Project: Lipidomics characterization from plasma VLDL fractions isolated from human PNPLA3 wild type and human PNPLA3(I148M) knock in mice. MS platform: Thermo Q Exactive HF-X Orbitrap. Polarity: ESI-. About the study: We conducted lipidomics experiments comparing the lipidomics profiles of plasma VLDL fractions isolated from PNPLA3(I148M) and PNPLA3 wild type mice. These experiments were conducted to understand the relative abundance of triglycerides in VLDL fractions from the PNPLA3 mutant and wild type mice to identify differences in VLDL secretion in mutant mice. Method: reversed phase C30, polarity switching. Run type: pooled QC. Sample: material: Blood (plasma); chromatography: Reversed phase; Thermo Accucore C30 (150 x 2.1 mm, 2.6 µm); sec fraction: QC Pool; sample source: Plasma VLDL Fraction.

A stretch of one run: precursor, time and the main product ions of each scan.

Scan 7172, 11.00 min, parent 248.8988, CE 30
m/z 248.902,"1" 248.942,"1" 248.949,"1" 248.973,"100" 248.997,"1" 249.003,"1".

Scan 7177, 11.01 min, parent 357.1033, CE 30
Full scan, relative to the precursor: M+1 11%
m/z 68.994,"21" 112.984,"100".

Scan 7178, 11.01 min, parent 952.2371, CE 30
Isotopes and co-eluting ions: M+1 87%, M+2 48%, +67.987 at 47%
m/z 91.021,"100" 95.080,"16" 99.913,"18" 156.893,"16" 165.040,"58" 181.201,"17" 213.755,"19" 223.028,"46" 225.000,"54" 267.050,"18" 341.024,"18" 435.299,"19" 517.438,"16" 553.574,"19" 558.992,"17" 588.215,"18" 898.182,"17" 937.766,"17".

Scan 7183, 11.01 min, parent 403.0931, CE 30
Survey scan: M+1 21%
m/z 51.073,"4" 100.888,"6" 100.933,"67" 113.898,"5" 115.920,"100" 116.927,"6" 158.975,"77" 223.083,"14" 269.907,"5".

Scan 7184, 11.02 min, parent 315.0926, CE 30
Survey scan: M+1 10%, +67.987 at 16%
m/z 68.994,"20" 89.046,"2" 91.021,"9" 112.984,"100" 158.865,"2" 195.048,"3" 221.787,"15" 222.085,"2" 296.156,"2" 298.166,"2".

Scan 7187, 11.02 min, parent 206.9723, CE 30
m/z 56.047,"2" 102.125,"2" 118.992,"18" 121.029,"2" 162.893,"3" 162.982,"100" 164.895,"5" 206.972,"33".

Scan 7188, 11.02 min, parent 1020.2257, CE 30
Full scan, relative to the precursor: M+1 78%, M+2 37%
m/z 78.023,"8" 83.939,"10" 112.984,"100" 124.905,"11" 223.115,"33" 320.022,"8" 353.712,"9" 452.182,"8" 561.274,"11" 580.549,"10" 923.559,"10".

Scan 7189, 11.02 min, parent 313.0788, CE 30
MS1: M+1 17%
m/z 57.041,"3" 68.994,"4" 74.990,"7" 91.021,"100" 112.985,"17" 123.077,"3" 124.037,"3" 124.042,"3" 127.097,"3" 144.958,"4" 144.964,"20" 197.123,"3" 223.113,"9" 233.204,"3" 303.946,"3".

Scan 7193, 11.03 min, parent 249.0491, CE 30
m/z 112.984,"81" 154.973,"100".

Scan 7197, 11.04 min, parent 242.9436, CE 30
m/z 68.994,"11" 87.055,"13" 112.984,"48" 113.035,"8" 115.050,"11" 116.928,"6" 146.960,"25" 148.956,"12" 159.124,"16" 170.093,"5" 174.955,"67" 184.863,"22" 187.119,"61" 196.915,"12" 199.851,"31" 202.874,"9" 215.115,"100" 228.905,"9".

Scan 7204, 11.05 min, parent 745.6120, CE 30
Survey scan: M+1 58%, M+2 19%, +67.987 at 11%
m/z 54.055,"86" 73.025,"92" 76.032,"88" 129.906,"83" 279.770,"88" 313.001,"90" 519.148,"88" 644.460,"100".

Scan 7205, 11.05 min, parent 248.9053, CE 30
m/z 154.973,"100" 248.901,"89".

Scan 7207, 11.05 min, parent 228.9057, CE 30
m/z 68.994,"27" 112.984,"100" 196.916,"27" 228.906,"15".

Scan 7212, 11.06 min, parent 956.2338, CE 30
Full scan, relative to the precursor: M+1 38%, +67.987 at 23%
m/z 91.021,"100" 165.040,"41" 179.866,"13" 201.771,"13" 223.028,"24" 225.024,"14" 388.104,"14" 780.495,"15" 807.691,"14".

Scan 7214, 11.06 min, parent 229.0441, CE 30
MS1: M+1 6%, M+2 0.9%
m/z 68.994,"29" 112.984,"100" 196.916,"23".

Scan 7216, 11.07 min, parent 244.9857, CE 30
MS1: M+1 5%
m/z 118.923,"18" 180.989,"100".

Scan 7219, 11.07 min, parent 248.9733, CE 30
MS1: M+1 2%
m/z 154.973,"1" 248.973,"100".

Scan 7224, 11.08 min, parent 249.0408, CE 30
m/z 154.973,"100".

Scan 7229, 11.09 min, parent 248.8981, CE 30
m/z 112.984,"80" 154.973,"100".

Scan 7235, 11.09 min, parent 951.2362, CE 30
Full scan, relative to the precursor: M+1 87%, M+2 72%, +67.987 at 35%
m/z 74.990,"12" 91.021,"100" 93.000,"6" 149.009,"17" 165.040,"81" 223.028,"55" 239.060,"5" 297.048,"4".

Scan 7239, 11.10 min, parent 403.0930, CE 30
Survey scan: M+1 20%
m/z 70.985,"4" 77.940,"6" 100.932,"62" 115.920,"100" 141.818,"5" 158.975,"68" 182.885,"6" 221.214,"17" 221.226,"28" 221.241,"6" 221.998,"7" 222.802,"5" 344.912,"5" 346.803,"6".

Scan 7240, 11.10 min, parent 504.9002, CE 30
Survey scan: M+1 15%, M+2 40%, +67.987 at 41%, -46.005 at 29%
m/z 62.034,"16" 115.905,"16" 127.919,"16" 221.199,"18" 221.212,"100" 238.830,"15" 408.439,"16" 408.937,"15" 413.046,"18".

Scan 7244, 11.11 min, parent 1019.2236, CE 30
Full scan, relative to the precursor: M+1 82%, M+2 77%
m/z 111.978,"3" 112.984,"100" 193.946,"4" 223.124,"11" 241.043,"4" 492.594,"4" 497.302,"3".

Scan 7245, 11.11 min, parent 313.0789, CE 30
m/z 74.990,"5" 91.021,"100" 93.000,"4" 112.985,"4" 144.964,"6" 223.107,"2" 297.048,"3".

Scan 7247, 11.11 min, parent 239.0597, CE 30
m/z 91.021,"7" 195.139,"2" 223.028,"100".

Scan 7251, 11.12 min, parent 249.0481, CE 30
m/z 154.973,"100" 249.046,"88".

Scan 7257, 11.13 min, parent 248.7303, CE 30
m/z 112.984,"81" 154.973,"100".

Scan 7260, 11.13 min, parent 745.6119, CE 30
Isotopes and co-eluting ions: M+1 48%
m/z 65.916,"97" 65.938,"77" 79.070,"85" 216.849,"100" 244.228,"80" 268.337,"81" 307.312,"74" 715.837,"84".

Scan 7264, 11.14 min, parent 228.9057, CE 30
m/z 68.994,"27" 102.928,"2" 112.984,"100" 196.916,"34" 228.906,"20".

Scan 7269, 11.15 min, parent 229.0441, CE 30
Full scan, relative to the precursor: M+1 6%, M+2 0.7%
m/z 68.995,"28" 102.928,"2" 112.985,"100" 196.915,"36".

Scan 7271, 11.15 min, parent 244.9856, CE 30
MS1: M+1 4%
m/z 118.923,"30" 180.989,"100".

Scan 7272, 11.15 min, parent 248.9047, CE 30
m/z 112.984,"76" 154.973,"100".

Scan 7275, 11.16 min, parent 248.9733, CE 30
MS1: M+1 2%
m/z 154.973,"1" 248.973,"100".

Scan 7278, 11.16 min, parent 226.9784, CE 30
m/z 68.994,"21" 100.932,"4" 112.984,"100" 115.920,"7" 130.983,"3" 158.977,"6" 194.921,"17".

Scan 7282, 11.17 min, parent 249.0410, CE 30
m/z 154.973,"100".

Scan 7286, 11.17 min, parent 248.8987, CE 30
m/z 248.943,"1" 248.973,"100" 249.004,"1" 249.046,"1".

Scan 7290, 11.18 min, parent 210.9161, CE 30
m/z 68.994,"3" 112.984,"8" 115.919,"2" 116.929,"100" 210.916,"71".

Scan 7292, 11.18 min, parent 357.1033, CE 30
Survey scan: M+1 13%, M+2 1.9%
m/z 68.995,"22" 112.985,"100".

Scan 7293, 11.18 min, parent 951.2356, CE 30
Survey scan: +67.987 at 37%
m/z 74.989,"13" 91.021,"100" 122.887,"14" 123.963,"13" 135.098,"14" 165.040,"71" 195.997,"15" 201.906,"13" 223.028,"41" 344.694,"14" 372.209,"14" 421.128,"15" 539.690,"19" 551.901,"16" 586.186,"16" 813.036,"17" 842.241,"15".

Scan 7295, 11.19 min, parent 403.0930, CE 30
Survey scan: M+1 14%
m/z 60.991,"4" 78.900,"4" 91.082,"4" 93.949,"4" 100.933,"73" 112.985,"4" 115.920,"100" 158.975,"57" 164.964,"4" 188.946,"4" 221.989,"12" 222.005,"11" 364.785,"4" 399.159,"4".

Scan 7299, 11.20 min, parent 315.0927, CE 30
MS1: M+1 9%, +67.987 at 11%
m/z 66.921,"3" 68.995,"25" 91.021,"3" 112.984,"100" 223.078,"9".

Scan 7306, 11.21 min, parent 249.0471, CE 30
m/z 248.950,"1" 248.973,"100" 249.004,"1".

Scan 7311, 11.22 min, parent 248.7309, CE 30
m/z 154.973,"100".

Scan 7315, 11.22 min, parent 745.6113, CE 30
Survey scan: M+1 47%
m/z 96.066,"96" 170.203,"100" 264.782,"95" 322.940,"99" 370.041,"100" 395.807,"97".

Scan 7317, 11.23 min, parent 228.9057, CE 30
m/z 68.994,"26" 102.928,"2" 112.984,"100" 196.916,"47" 228.906,"26".

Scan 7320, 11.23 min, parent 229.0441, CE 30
m/z 68.994,"27" 102.928,"3" 112.984,"100" 196.916,"47".

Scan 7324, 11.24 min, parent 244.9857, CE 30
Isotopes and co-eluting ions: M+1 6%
m/z 112.984,"3" 116.928,"2" 118.923,"27" 180.989,"100".

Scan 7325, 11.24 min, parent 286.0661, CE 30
m/z 68.995,"24" 82.086,"4" 106.985,"8" 112.985,"100" 183.913,"14" 217.979,"7" 243.924,"3" 245.968,"5" 270.720,"4" 284.250,"4".

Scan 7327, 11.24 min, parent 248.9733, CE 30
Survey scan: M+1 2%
m/z 154.973,"1" 248.973,"100".

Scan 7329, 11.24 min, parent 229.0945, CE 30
m/z 68.994,"27" 102.928,"3" 112.984,"100" 196.916,"44".

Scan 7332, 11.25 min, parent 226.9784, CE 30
m/z 68.995,"21" 100.933,"4" 112.985,"100" 115.920,"6" 130.983,"3" 158.978,"6" 194.921,"24".

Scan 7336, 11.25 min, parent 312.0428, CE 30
m/z 56.000,"4" 68.995,"12" 82.056,"4" 102.123,"5" 107.117,"4" 108.862,"4" 112.985,"100" 200.770,"4" 223.116,"7" 223.131,"8".

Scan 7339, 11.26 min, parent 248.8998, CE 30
m/z 248.973,"100" 249.004,"1".

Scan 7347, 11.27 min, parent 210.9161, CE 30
m/z 68.995,"3" 112.985,"10" 115.920,"4" 116.929,"100" 146.173,"2" 178.858,"3" 210.916,"67".

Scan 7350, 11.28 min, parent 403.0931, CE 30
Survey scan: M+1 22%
m/z 100.933,"64" 112.985,"4" 115.920,"100" 158.975,"66" 221.992,"15" 222.008,"6" 248.046,"4" 275.696,"3" 299.350,"3" 311.853,"4" 382.696,"3" 387.821,"3".

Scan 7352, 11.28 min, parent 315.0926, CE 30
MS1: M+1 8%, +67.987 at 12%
m/z 68.995,"23" 91.021,"2" 112.985,"100" 200.908,"2" 223.074,"6" 225.124,"3".

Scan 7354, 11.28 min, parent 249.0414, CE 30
m/z 248.902,"1" 248.942,"1" 248.973,"100" 248.997,"1" 249.003,"1".

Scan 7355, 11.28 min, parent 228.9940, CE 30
m/z 68.994,"27" 102.928,"3" 112.984,"100" 196.916,"49".

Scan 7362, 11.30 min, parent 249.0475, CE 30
m/z 248.902,"1" 248.950,"1" 248.973,"100" 249.004,"1".

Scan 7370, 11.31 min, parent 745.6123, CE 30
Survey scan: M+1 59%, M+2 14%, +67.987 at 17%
m/z 58.991,"80" 121.033,"98" 462.236,"99" 720.045,"100".

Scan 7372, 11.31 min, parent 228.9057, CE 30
m/z 68.994,"28" 102.928,"3" 112.984,"100" 196.916,"52" 228.906,"28".

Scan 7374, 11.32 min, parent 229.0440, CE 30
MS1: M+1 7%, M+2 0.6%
m/z 68.994,"27" 102.928,"3" 112.984,"100" 196.915,"48".

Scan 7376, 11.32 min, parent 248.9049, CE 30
m/z 248.973,"100" 249.004,"1".

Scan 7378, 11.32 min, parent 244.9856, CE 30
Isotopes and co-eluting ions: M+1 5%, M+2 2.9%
m/z 118.923,"31" 180.989,"100" 224.755,"2".

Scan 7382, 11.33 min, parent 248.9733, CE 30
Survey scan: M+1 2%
m/z 248.943,"1" 248.973,"100" 249.004,"1" 249.048,"1".

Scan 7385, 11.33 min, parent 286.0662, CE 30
m/z 68.994,"27" 90.071,"3" 106.985,"8" 112.984,"100" 133.133,"4" 135.851,"3" 183.913,"9" 217.980,"6".

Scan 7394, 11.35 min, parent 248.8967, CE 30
m/z 248.943,"1" 248.950,"1" 248.973,"100" 249.004,"1".

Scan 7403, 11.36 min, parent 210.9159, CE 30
m/z 68.933,"2" 112.985,"11" 115.920,"3" 116.929,"100" 167.107,"3" 178.858,"3" 210.916,"61".

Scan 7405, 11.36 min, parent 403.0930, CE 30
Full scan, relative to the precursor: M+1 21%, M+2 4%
m/z 53.057,"4" 61.916,"3" 61.959,"4" 68.946,"4" 87.071,"3" 95.949,"3" 100.932,"67" 103.983,"4" 112.984,"6" 115.920,"100" 126.072,"4" 139.112,"4" 158.975,"64" 221.974,"4" 221.988,"10" 222.004,"11" 223.124,"4" 240.807,"3".

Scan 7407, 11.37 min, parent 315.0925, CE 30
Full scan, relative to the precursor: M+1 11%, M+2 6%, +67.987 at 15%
m/z 68.995,"22" 77.111,"2" 82.074,"2" 112.985,"100" 154.973,"3" 223.081,"7".

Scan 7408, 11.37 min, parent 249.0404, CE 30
m/z 248.943,"1" 248.973,"100" 249.004,"1" 249.046,"1".

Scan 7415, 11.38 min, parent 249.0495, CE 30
m/z 248.943,"1" 248.950,"1" 248.973,"100" 249.004,"1" 249.046,"1".

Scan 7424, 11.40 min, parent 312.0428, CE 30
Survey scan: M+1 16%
m/z 59.029,"3" 68.994,"5" 83.956,"3" 105.973,"3" 112.984,"100" 117.962,"4" 125.954,"4" 137.867,"4" 211.255,"4" 223.114,"7" 223.128,"10" 252.777,"4".

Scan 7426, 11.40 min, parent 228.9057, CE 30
m/z 68.994,"27" 102.928,"3" 112.985,"100" 196.916,"49" 228.906,"26".
